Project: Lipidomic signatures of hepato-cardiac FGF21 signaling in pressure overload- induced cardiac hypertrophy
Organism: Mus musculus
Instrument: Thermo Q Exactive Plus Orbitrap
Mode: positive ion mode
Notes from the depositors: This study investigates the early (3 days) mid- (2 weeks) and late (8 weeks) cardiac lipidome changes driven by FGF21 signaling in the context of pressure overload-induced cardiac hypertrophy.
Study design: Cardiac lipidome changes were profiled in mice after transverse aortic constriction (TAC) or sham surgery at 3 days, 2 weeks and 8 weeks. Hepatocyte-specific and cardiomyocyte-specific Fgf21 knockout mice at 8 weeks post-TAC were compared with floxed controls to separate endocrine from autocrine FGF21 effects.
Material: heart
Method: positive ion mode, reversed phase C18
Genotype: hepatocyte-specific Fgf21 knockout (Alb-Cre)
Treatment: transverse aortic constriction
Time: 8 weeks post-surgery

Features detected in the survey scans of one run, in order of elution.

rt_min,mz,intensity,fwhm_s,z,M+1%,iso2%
1.23,222.1679,6.6e5,14,-,-,-
1.23,158.1370,3.7e5,11,-,-,-
1.23,317.2337,3.6e5,45,-,-,-
1.26,157.0973,3.9e5,19,-,-,-
1.30,279.2372,3.8e5,36,-,-,-
1.33,242.1500,3.6e5,25,-,-,-
1.36,307.2016,3.5e5,21,-,-,-
1.39,236.1397,3.5e5,13,-,-,-
1.43,307.2129,3.6e5,26,-,-,-
1.48,162.1121,5.0e5,48,-,-,-
1.48,319.2494,4.2e5,76,-,-,-
1.48,166.0865,2.9e5,17,-,-,-
1.52,293.2447,3.7e5,27,-,-,-
1.52,183.1688,3.3e5,17,-,-,-
1.55,170.1371,3.6e5,55,-,-,-
1.55,308.1969,3.3e5,14,-,-,-
1.58,228.1345,3.7e5,29,-,-,-
1.58,236.2122,3.1e5,8,-,-,-
1.58,259.1654,3.0e5,17,-,-,-
1.61,278.2419,2.8e5,17,-,-,-
1.71,321.2762,4.1e5,11,-,-,-
1.71,233.1287,3.7e5,38,-,-,-
1.71,158.1370,3.6e5,17,-,-,-
1.74,186.1280,3.4e5,72,-,-,-
1.74,284.1970,3.4e5,19,-,-,-
1.77,151.1121,3.0e5,19,-,-,-
1.80,211.1556,4.5e5,46,-,-,-
1.86,162.1120,4.9e5,68,-,-,-
1.86,197.1845,3.7e5,48,-,-,-
1.86,193.1613,3.5e5,21,-,-,-
1.90,321.2538,5.2e5,38,-,-,-
1.90,267.2292,5.0e5,83,-,-,-
1.90,282.2176,4.9e5,271,-,-,-
1.90,216.1709,4.1e5,42,-,-,-
1.90,283.2381,4.0e5,55,-,-,-
1.90,272.2122,3.4e5,17,-,-,-
1.90,259.1654,3.2e5,14,-,-,-
1.90,171.1575,3.2e5,15,-,-,-
1.93,223.1556,4.6e5,66,-,-,-
1.93,331.2494,4.0e5,48,-,-,-
1.96,188.1648,3.1e5,10,-,-,-
1.99,198.1968,4.4e5,85,-,-,-
2.02,193.0974,3.6e5,70,-,-,-
2.12,285.2366,4.5e5,91,-,-,-
2.12,242.1501,3.2e5,27,-,-,-
2.12,310.2240,3.1e5,15,-,-,-
2.15,210.1240,3.3e5,26,-,-,-
2.18,295.2605,3.5e5,29,-,-,-
2.18,308.1969,3.2e5,12,-,-,-
2.18,307.2017,3.0e5,22,-,-,-
2.21,170.1372,4.1e5,36,-,-,-
2.21,180.1579,3.9e5,40,-,-,-
2.28,221.2015,3.4e5,30,-,-,-
2.31,275.1755,3.7e5,40,-,-,-
2.31,262.2028,3.2e5,23,-,-,-
2.34,263.1948,4.3e5,66,-,-,-
2.34,236.1398,3.8e5,25,-,-,-
2.34,272.1758,3.2e5,17,-,-,-
2.34,236.2122,3.2e5,13,-,-,-
2.34,335.2443,3.1e5,11,-,-,-
2.37,340.3940,4.2e5,32,-,-,-
2.37,702.6238,3.2e5,15,-,-,-
2.43,238.1075,4.1e5,45,-,-,-
2.50,304.2021,4.0e5,76,-,-,-
2.53,189.1025,3.8e5,15,-,-,-
2.56,307.2016,3.4e5,13,-,-,-
2.56,158.1370,3.2e5,13,-,-,-
2.75,230.1865,7.7e5,10,-,-,-
2.75,241.1660,6.7e5,17,-,-,-
2.75,187.1079,6.0e5,114,-,-,-
2.75,285.1809,5.5e5,256,-,-,-
2.75,293.2447,5.5e5,171,-,-,-
2.75,162.1114,5.4e5,216,-,-,-
2.75,310.2239,5.3e5,17,-,-,-
2.75,162.1028,5.2e5,252,-,-,-
2.75,249.2155,5.2e5,78,-,-,-
2.75,307.2129,5.1e5,47,-,-,-
2.75,245.1762,5.0e5,19,-,-,-
2.75,308.1969,4.8e5,19,-,-,-
2.75,224.1870,4.6e5,95,-,-,-
2.75,252.1788,4.6e5,151,-,-,-
2.75,151.1314,4.1e5,25,-,-,-
2.75,151.1121,3.7e5,40,-,-,-
2.78,202.1189,8.1e5,22,-,-,-
2.78,254.1499,7.6e5,99,-,-,-
2.78,163.1080,6.9e5,30,-,-,-
2.78,267.2292,6.2e5,64,-,-,-
2.78,211.1556,6.1e5,135,-,-,-
2.78,291.2543,5.6e5,271,-,-,-
2.78,170.1290,5.6e5,113,-,-,-
2.78,304.2020,5.3e5,11,-,-,-
2.78,223.1555,5.2e5,43,-,-,-
2.78,256.1657,5.1e5,59,-,-,-
2.78,321.2537,5.0e5,22,-,-,-
2.78,259.1654,5.0e5,29,-,-,-
2.78,231.1606,5.0e5,40,-,-,-
2.78,313.2122,5.0e5,19,-,-,-
2.78,265.1660,4.9e5,102,-,-,-
2.78,279.1816,4.8e5,95,-,-,-
2.78,236.1397,4.6e5,23,-,-,-
